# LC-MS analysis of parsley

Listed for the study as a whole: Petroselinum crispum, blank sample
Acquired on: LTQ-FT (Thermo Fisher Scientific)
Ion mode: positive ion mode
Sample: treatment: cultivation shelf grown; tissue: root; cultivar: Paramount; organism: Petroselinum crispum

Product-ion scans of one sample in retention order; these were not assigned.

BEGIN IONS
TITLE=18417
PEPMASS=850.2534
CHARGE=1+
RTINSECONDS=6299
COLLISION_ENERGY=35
595.5436 100
833.8505 48
832.7669 38
679.6711 36
737.6802 31
793.6037 30
763.2029 27
581.6922 27
407.2629 24
805.6932 23
748.8583 22
651.4075 22
804.5789 20
566.6113 20
789.7115 18
548.4666 17
579.7814 17
591.2049 16
816.1013 16
717.9454 15
719.4041 15
675.5638 14
559.6058 13
621.6291 13
544.3149 13
605.6318 12
686.3950 12
463.5439 12
END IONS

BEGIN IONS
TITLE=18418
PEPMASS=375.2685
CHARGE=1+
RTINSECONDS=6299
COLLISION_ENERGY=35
213.0917 100
291.2675 53
195.1792 38
171.1115 34
347.3402 29
319.1758 28
305.2161 28
185.1264 27
187.0589 27
356.8079 21
277.2728 20
290.1547 20
263.0736 18
131.0422 18
239.2258 18
143.1537 17
157.1381 16
159.0216 16
197.1958 16
145.0592 15
295.3340 15
249.1758 15
273.1967 14
129.0940 14
169.1432 14
235.1960 13
333.2943 13
227.2167 13
END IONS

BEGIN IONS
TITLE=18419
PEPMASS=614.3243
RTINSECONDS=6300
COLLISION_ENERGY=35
595.5251 100
596.4341 47
553.6721 37
525.4808 34
346.9628 27
567.5963 26
555.3726 24
556.4592 21
568.5477 20
351.2321 20
467.5118 20
539.1296 20
509.6602 19
483.2692 19
554.5688 18
569.5574 18
441.3106 18
537.3776 16
297.3698 15
439.3771 13
465.3318 13
469.4264 13
237.0845 12
419.2568 12
486.7231 11
269.1364 11
411.3757 11
409.3582 11
END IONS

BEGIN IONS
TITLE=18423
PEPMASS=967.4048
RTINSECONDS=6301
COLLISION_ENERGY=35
948.5021 100
821.8061 63
823.8245 61
715.1204 58
833.7568 45
517.7053 45
744.0168 20
513.4386 16
854.4857 15
END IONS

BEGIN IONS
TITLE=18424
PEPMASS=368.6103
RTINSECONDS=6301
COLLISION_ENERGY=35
350.2216 100
327.0666 60
267.0281 51
344.8157 43
350.9263 41
221.2038 39
291.1368 35
237.0367 33
281.0556 20
309.2973 18
296.3642 14
264.9655 12
283.2517 10
311.3389 9
125.0599 6
295.2292 6
END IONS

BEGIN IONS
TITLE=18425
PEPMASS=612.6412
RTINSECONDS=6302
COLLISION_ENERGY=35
355.2447 100
594.4869 76
513.6694 68
356.9561 66
208.9463 63
459.2092 50
301.0037 39
529.4327 38
269.1838 36
381.3958 33
405.1683 28
510.3954 27
358.1882 25
523.3056 20
409.9016 20
585.8734 19
433.3712 18
356.0269 16
372.0530 15
268.0349 14
344.9350 12
END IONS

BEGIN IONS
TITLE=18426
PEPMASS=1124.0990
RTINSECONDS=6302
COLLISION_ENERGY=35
959.6837 100
635.3734 61
END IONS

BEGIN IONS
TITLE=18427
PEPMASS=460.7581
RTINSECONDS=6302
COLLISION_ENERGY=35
193.0744 100
207.0652 79
208.9448 35
442.4317 23
443.3103 21
234.0485 21
388.3191 18
414.9678 15
403.7160 13
225.0420 11
323.3612 10
377.4657 10
416.3420 8
433.0818 8
411.0932 8
420.2738 8
211.0372 7
152.0825 6
214.9741 6
418.7522 6
393.0980 6
432.3788 6
179.0062 5
250.1778 5
198.7841 4
385.3963 4
154.9667 3
322.3392 3
END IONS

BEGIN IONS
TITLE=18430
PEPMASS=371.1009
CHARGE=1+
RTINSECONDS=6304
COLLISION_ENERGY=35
355.1755 100
END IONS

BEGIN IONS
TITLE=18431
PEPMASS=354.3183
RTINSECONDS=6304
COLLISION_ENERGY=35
313.2122 100
331.2246 49
267.0410 32
295.3608 7
284.9734 6
336.2872 3
END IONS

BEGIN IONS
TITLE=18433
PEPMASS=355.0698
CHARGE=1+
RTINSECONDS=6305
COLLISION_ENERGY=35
313.2301 100
267.0338 98
331.1248 48
284.9464 19
314.3260 19
332.0982 11
295.1847 6
339.1122 4
129.0218 2
END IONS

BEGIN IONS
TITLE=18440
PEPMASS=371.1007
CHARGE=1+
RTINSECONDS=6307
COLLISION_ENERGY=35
355.1010 100
329.8293 7
330.8252 3
END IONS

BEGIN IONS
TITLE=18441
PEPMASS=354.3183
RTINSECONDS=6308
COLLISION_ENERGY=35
313.0776 100
331.0542 37
267.0381 18
295.2130 5
330.2797 4
313.9238 4
284.8825 4
END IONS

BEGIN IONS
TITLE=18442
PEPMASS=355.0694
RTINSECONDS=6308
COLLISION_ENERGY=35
313.2461 100
267.0343 94
331.1289 62
314.0520 45
284.9913 17
332.1269 12
295.2286 5
339.1395 4
337.1776 3
327.0988 2
326.1923 2
129.0776 2
END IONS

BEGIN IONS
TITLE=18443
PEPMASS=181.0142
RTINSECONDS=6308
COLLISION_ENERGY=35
139.9994 100
166.0479 13
163.0643 10
152.9876 9
154.0658 4
171.8320 2
END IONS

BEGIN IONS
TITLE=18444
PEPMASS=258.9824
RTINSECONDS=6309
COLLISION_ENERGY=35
217.8651 100
235.8189 7
241.0239 3
END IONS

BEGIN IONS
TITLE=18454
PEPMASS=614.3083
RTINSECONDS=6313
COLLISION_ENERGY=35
572.7538 100
595.5701 59
593.1843 50
602.7004 39
523.8759 38
593.7957 37
570.1351 35
573.6288 32
604.6090 32
596.7098 26
599.6938 20
597.5562 15
605.4940 12
508.3609 12
571.6121 12
590.4691 11
603.3984 10
541.3867 10
555.0588 10
587.3242 9
589.6153 8
524.8875 7
585.4282 7
292.2932 7
433.3944 6
548.6920 6
194.8518 6
598.7773 5
END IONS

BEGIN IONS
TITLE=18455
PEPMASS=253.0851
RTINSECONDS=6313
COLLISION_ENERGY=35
211.9041 100
151.0315 85
225.0572 72
234.8877 65
224.0585 27
229.7547 22
238.0530 22
209.0421 17
197.1569 14
235.9975 14
232.2282 14
212.9943 14
226.1756 13
210.1543 11
223.0012 10
129.0567 9
183.0938 8
194.9925 8
145.0184 7
104.9868 7
234.2365 6
152.0823 6
133.0269 6
192.9889 5
237.1395 5
241.1369 5
206.8486 5
182.0098 5
END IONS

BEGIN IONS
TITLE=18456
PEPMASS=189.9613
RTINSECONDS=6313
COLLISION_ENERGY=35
171.8775 100
148.9456 4
END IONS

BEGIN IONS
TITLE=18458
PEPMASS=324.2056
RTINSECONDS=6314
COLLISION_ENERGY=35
268.2205 100
282.9296 18
305.8571 10
306.9675 8
300.8124 4
212.0720 4
283.8992 2
END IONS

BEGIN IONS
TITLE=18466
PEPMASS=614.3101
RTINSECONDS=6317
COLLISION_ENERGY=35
595.7065 100
523.9522 81
596.5844 64
592.9614 56
598.9830 54
599.8422 42
570.3222 40
601.8194 35
572.6588 35
541.7944 33
590.5054 32
600.7280 31
573.5102 30
569.1564 26
593.8735 25
553.7739 24
577.4533 24
591.9685 23
571.9557 17
536.9365 16
570.9281 16
552.2728 15
604.8970 14
502.1415 13
585.7578 12
452.0073 11
333.6614 11
549.7831 10
END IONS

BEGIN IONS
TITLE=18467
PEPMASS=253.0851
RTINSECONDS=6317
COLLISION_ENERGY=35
234.8360 100
150.9658 64
225.0675 52
211.8678 37
208.9982 19
244.1036 17
238.1818 14
236.0461 14
197.2150 14
224.0637 12
226.1256 10
210.1474 10
128.9462 9
145.0704 8
233.0795 6
237.1176 6
223.0080 5
179.1713 5
212.8997 4
151.9693 4
207.2037 4
168.1214 4
183.1059 3
105.1246 3
133.0573 3
251.1196 3
163.0674 2
238.9590 2
END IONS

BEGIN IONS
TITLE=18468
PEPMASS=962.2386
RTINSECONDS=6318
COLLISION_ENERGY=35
947.6233 100
917.9393 49
934.3413 45
944.0684 35
871.6188 31
853.4788 27
931.2466 24
904.1964 21
888.1821 19
872.4368 19
933.1346 18
863.9037 16
888.8082 14
846.5852 13
905.1614 13
663.7408 10
857.4563 9
921.5422 8
762.2411 5
946.3794 4
END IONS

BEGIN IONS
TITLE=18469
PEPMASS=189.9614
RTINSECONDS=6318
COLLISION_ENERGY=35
171.8853 100
148.9505 3
END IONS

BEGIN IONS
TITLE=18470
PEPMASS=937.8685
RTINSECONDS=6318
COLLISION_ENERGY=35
923.7871 100
892.6376 79
897.1345 62
917.6251 56
893.5715 45
813.6295 40
828.1949 37
875.8868 34
872.4231 32
435.3499 32
859.5630 32
850.7491 30
874.2094 27
864.6931 26
848.3102 22
669.4447 21
871.2442 21
877.7571 20
909.5294 19
711.1535 13
910.5695 12
273.1349 10
417.3851 10
429.1038 9
430.8892 8
END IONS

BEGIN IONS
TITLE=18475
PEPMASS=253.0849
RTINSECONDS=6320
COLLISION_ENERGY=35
234.8545 100
225.0656 47
151.0281 39
211.9775 22
209.1761 13
238.0660 13
235.8907 11
210.2179 11
224.0133 7
197.1372 6
211.0733 6
226.1626 5
169.1734 5
237.0719 4
195.2019 4
206.8477 4
167.1471 4
229.8665 4
251.2154 4
185.2042 3
128.9754 3
144.9874 3
104.9577 3
151.9879 3
233.0653 3
222.9742 2
133.0921 2
232.2673 2
END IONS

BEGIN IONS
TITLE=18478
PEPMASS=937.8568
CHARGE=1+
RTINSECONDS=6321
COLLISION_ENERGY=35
910.7200 100
901.6724 73
913.4714 68
885.9805 61
892.3716 44
847.5195 38
882.6359 32
447.1406 31
926.5482 29
868.7281 28
861.6523 27
888.9880 27
417.3445 22
917.4180 21
909.3644 21
852.2989 19
923.2744 17
907.3509 16
912.4658 12
889.6487 11
880.3072 11
920.7234 9
898.4069 8
END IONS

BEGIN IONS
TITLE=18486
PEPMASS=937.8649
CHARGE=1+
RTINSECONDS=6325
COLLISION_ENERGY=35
369.7040 100
896.5646 85
901.4586 77
912.9848 76
857.1860 64
882.0744 61
417.1395 50
433.2677 39
431.2565 37
787.1072 36
922.5159 27
881.2352 26
685.7633 24
919.3015 20
865.4965 17
891.8882 17
863.4139 14
849.2444 12
701.4230 11
END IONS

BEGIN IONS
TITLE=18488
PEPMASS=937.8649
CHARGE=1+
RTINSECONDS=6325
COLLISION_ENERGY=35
431.1329 100
923.5139 86
417.3134 79
902.6923 55
848.5799 52
874.1754 40
824.6223 37
883.6047 36
863.4189 36
435.2971 33
867.5128 32
865.9699 29
434.6846 28
809.6702 23
711.5445 23
920.6149 23
670.1762 21
450.1940 17
924.7281 17
895.3652 14
685.5949 12
850.8222 12
884.3364 11
877.6122 9
888.5833 9
432.0355 7
418.3984 6
893.5929 5
END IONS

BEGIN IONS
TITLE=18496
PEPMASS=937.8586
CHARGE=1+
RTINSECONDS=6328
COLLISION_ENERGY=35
848.3157 100
907.6404 76
900.8292 72
885.8896 65
919.6158 64
893.4376 58
910.8863 54
894.7295 45
864.5555 41
417.3188 33
892.6888 31
558.4328 23
870.5313 23
891.4977 15
END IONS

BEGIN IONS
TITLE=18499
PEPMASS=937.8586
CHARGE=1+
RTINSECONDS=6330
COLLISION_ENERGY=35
924.9921 100
910.3462 48
417.1934 46
418.0394 40
923.5628 39
915.5928 32
431.4014 28
882.2677 25
687.2971 19
903.3044 18
848.3621 18
838.5423 15
433.4763 13
877.7976 12
699.9970 10
475.5145 9
868.2887 9
872.6015 9
912.8386 5
849.3600 4
END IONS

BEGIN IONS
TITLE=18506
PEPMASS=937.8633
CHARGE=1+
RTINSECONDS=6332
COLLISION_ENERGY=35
669.6911 100
417.2029 89
431.2369 80
920.7305 73
899.1724 71
838.4495 69
923.5003 60
892.7441 60
911.9086 56
435.3831 53
863.5104 47
899.9224 39
891.6705 36
895.7553 34
833.2215 27
374.3997 26
901.5777 26
908.5010 11
448.6937 11
449.3384 10
450.1006 9
END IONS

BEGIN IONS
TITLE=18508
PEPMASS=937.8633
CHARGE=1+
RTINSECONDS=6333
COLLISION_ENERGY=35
417.3426 100
893.3238 71
743.4655 52
919.1064 42
930.3000 31
717.7934 26
399.2724 24
431.3431 22
414.3606 21
745.2319 19
910.6264 18
865.9332 12
685.6230 10
718.9136 10
432.7796 7
919.7595 5
END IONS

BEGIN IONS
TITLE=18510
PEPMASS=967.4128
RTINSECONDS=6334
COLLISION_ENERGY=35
900.2446 100
952.1505 56
938.1600 53
960.9206 26
901.6544 18
930.8896 17
822.3417 15
786.9299 6
880.7531 6
867.2444 5
948.8068 4
END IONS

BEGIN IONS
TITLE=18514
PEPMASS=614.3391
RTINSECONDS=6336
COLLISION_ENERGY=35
596.7518 100
595.6637 64
598.7597 54
422.9625 37
524.7603 24
603.4065 21
605.5153 21
607.0480 20
574.8472 17
573.1569 15
610.4603 15
523.8543 13
600.7552 12
569.5895 12
479.9827 12
578.6347 12
557.8975 11
585.9858 9
585.3484 9
542.4925 8
533.9197 8
570.6553 7
571.8099 7
568.9828 6
581.7088 6
509.6230 5
590.3752 5
436.2247 5
END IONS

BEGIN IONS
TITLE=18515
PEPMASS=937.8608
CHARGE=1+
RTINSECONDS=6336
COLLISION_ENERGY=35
923.5189 100
849.7165 98
879.5032 80
685.0923 70
891.4877 69
932.0438 60
818.0517 50
903.8050 45
841.2448 44
920.6344 37
431.4504 33
932.9717 27
435.2667 22
417.4661 19
685.7844 16
433.3700 14
END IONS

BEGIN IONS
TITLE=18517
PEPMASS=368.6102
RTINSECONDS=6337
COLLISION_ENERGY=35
349.8353 100
350.9099 71
360.0836 16
359.1321 9
352.9907 8
352.0414 7
336.9963 6
324.8907 6
326.8052 6
279.9239 4
340.1180 4
346.3276 4
338.9274 4
278.1379 3
364.3921 3
321.9561 3
341.2078 3
337.9586 3
324.1094 3
354.8482 2
314.8696 2
307.0401 2
281.0275 2
342.9485 2
END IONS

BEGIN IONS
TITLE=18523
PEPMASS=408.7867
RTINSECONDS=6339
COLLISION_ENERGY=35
318.8250 100
364.1241 22
365.0638 10
350.7391 8
399.2479 6
362.1860 6
391.6918 5
399.9287 4
394.9467 3
376.8507 2
336.3501 2
363.1754 2
380.0370 2
384.7369 2
380.9785 2
END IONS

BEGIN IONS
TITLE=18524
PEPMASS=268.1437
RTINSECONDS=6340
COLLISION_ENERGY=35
212.0567 100
249.8532 49
252.0752 19
182.1635 8
251.0029 6
253.0196 5
240.0308 3
236.0065 3
183.0986 2
184.0820 2
END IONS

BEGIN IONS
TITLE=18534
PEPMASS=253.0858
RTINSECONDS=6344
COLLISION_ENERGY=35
234.8570 100
151.0017 45
225.1573 44
209.1889 23
238.0682 14
207.0708 11
144.9256 8
244.1508 8
226.1785 7
197.1053 7
235.9689 7
129.0536 6
183.1355 5
171.0227 5
210.9774 5
151.9617 4
221.0468 4
243.2679 4
185.1098 4
163.0358 4
210.0586 4
133.1505 4
238.7499 3
250.9614 3
198.1628 3
208.1606 2
181.9440 2
END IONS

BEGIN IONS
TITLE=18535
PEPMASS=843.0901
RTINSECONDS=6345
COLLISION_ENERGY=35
817.7501 100
798.1402 82
755.4443 74
827.9415 74
776.4635 51
829.6647 43
814.7501 38
825.2064 31
784.6016 29
796.1363 27
819.3635 18
814.0368 16
752.4192 12
815.3969 10
END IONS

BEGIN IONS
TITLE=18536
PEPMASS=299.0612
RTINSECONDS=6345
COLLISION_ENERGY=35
280.9266 100
290.1850 25
289.2585 12
281.9878 12
283.0438 8
254.1656 7
255.0291 6
284.8770 6
293.3582 4
238.1199 4
278.9636 4
269.0477 4
228.0019 3
258.2585 3
285.9001 3
233.8547 3
276.7786 3
242.2820 3
191.2151 3
244.9148 3
294.8302 3
180.1468 3
223.1257 2
199.9552 2
253.2957 2
290.8684 2
END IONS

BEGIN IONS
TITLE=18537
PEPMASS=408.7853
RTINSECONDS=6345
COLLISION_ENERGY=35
318.8723 100
364.0926 32
390.8113 18
365.0442 9
400.2925 5
399.1217 5
350.9659 4
347.8645 4
390.1612 4
391.7329 3
346.7954 2
350.1624 2
319.9779 2
END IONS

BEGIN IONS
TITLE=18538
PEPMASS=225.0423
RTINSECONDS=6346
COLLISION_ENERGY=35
208.9415 100
206.9999 78
210.9182 6
197.1663 5
216.0145 3
183.0987 3
169.0621 2
192.8670 2
END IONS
